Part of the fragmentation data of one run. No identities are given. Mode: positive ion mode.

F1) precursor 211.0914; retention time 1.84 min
70.0661, int 2
83.0604, int 2
110.0679, int 3
111.0765, int 2
117.0598, int 2
132.0396, int 2
138.1271, int 2
140.0623, int 2
141.0598, int 2
142.0558, int 3
143.0654, int 2
144.0598, int 2
155.0710, int 2
157.0777, int 2
165.1022, int 2
168.0688, int 100
169.0739, int 19
170.0711, int 2
179.0544, int 2
181.0806, int 2
182.0808, int 9
183.0932, int 54
184.0956, int 4
192.0678, int 2
194.0710, int 2
196.0645, int 50
197.0688, int 16
198.0678, int 3

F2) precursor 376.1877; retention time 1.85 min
86.0909, int 10
87.0338, int 10
124.0718, int 10
125.0728, int 25
129.0480, int 12
151.0728, int 10
153.0982, int 15
155.1143, int 23
157.0697, int 12
167.1561, int 22
181.0972, int 34
187.1078, int 12
196.0992, int 11
199.0787, int 29
201.1153, int 11
211.1387, int 16
217.0874, int 16
225.0896, int 10
227.0639, int 17
229.1548, int 47
233.1260, int 14
239.1345, int 63
259.1059, int 11
266.1505, int 12
294.1852, int 17
295.1534, int 12
312.1882, int 100
313.1911, int 10

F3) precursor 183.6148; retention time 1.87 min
83.0585, int 37
86.0968, int 7
93.0435, int 29
94.0683, int 7
110.0714, int 100
111.0765, int 21
137.0687, int 5
148.0872, int 7
156.0728, int 4

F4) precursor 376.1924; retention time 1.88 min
70.0472, int 7
86.0941, int 7
118.0827, int 7
125.0706, int 33
135.0909, int 18
153.1010, int 45
158.0458, int 10
181.1016, int 20
182.8011, int 8
183.0781, int 7
189.0674, int 8
197.1271, int 10
200.0712, int 22
211.1426, int 10
213.1101, int 9
217.1292, int 10
218.1049, int 10
220.1481, int 9
229.1564, int 66
230.1563, int 14
239.1405, int 70
239.2484, int 9
249.1443, int 10
267.1406, int 13
271.0709, int 10
294.1809, int 28
312.1936, int 100
313.1795, int 17

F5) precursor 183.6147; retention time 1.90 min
70.0609, int 7
81.0455, int 8
93.0436, int 63
95.0538, int 8
107.0561, int 7
110.0719, int 100
111.0732, int 15
157.0618, int 9
160.0877, int 5
172.0871, int 7
174.1082, int 7

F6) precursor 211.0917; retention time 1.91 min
93.0421, int 4
98.0664, int 5
108.0543, int 4
110.0709, int 10
111.0765, int 5
128.0652, int 6
141.0523, int 3
155.1505, int 5
156.0828, int 9
163.1077, int 5
165.0696, int 5
166.0620, int 5
167.0820, int 5
168.0673, int 100
169.0731, int 20
170.0862, int 4
174.1082, int 5
181.0749, int 13
182.0780, int 4
183.0925, int 38
184.0961, int 9
186.8043, int 5
193.0725, int 6
196.0618, int 30
197.0732, int 8

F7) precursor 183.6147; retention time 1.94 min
59.9893, int 5
71.0835, int 6
81.0454, int 10
83.0583, int 16
86.0993, int 9
93.0426, int 25
97.9590, int 11
110.0720, int 100
111.0661, int 8
122.9667, int 7
131.9752, int 11
139.0984, int 7
156.0727, int 7

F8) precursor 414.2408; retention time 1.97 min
70.0659, int 17
72.0811, int 3
84.0801, int 4
86.0966, int 8
92.0453, int 3
116.0727, int 12
117.0735, int 3
129.1059, int 3
130.0497, int 6
140.0798, int 3
143.1199, int 7
147.0798, int 27
148.0868, int 4
149.0816, int 3
171.1494, int 10
186.0817, int 3
187.0742, int 5
199.1459, int 5
205.1082, int 3
213.1256, int 100
214.1292, int 9
227.1080, int 7
229.1482, int 4
231.0963, int 4
244.1308, int 30
245.1236, int 3
256.7104, int 3
266.1301, int 3

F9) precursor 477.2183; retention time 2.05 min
110.0714, int 6
113.0625, int 7
138.0663, int 6
150.0545, int 11
151.0632, int 40
152.0620, int 5
153.1092, int 5
157.0961, int 34
167.0907, int 5
168.0675, int 16
188.0351, int 6
208.1049, int 5
214.0529, int 45
217.1092, int 7
221.1107, int 6
229.1538, int 100
230.1601, int 8
235.0717, int 10
237.1273, int 13
238.1154, int 8
245.1012, int 10
249.0903, int 25
263.0706, int 8
294.1805, int 12
315.0474, int 5
362.1817, int 6
378.1247, int 40
379.1286, int 8

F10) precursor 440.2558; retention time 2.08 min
70.0610, int 9
110.0247, int 5
136.0561, int 5
149.0666, int 6
167.0874, int 14
169.1375, int 9
171.0773, int 5
183.1510, int 14
184.1145, int 22
195.0804, int 20
196.0632, int 22
197.0687, int 5
197.1277, int 7
211.1493, int 20
212.1043, int 100
213.0988, int 16
229.1530, int 31
230.1162, int 14
257.1058, int 5
265.1206, int 5
272.1431, int 6
308.1701, int 7
310.1515, int 5
325.1888, int 8
326.1882, int 10
327.1701, int 19
345.1613, int 6
423.2200, int 7

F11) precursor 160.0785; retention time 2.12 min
67.0216, int 2
70.9547, int 4
77.0395, int 4
91.0514, int 6
95.0414, int 4
105.0445, int 5
115.0662, int 3
116.0484, int 4
117.0601, int 17
118.0638, int 6
130.0733, int 5
131.0763, int 5
132.0486, int 2
144.0585, int 3
145.0547, int 5
147.0575, int 4
160.0761, int 100

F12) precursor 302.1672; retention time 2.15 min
69.0721, int 11
70.0666, int 57
72.0828, int 26
84.0439, int 30
85.0533, int 13
86.0958, int 30
91.0575, int 18
115.0865, int 14
130.0526, int 43
136.0737, int 79
147.0897, int 12
148.0719, int 19
166.1032, int 11
167.1279, int 19
169.1339, int 86
181.0963, int 11
188.1048, int 11
192.0593, int 12
195.1380, int 12
197.1270, int 60
198.1489, int 11
203.1053, int 20
217.1382, int 11
227.1077, int 23
233.1316, int 100
235.1159, int 12
244.1317, int 57
261.1196, int 24

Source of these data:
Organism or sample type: Pseudomonas aeruginosa
MS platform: microTOF LC
Extract: ethyl acetate/methanol
Strain: PA14
Genotype: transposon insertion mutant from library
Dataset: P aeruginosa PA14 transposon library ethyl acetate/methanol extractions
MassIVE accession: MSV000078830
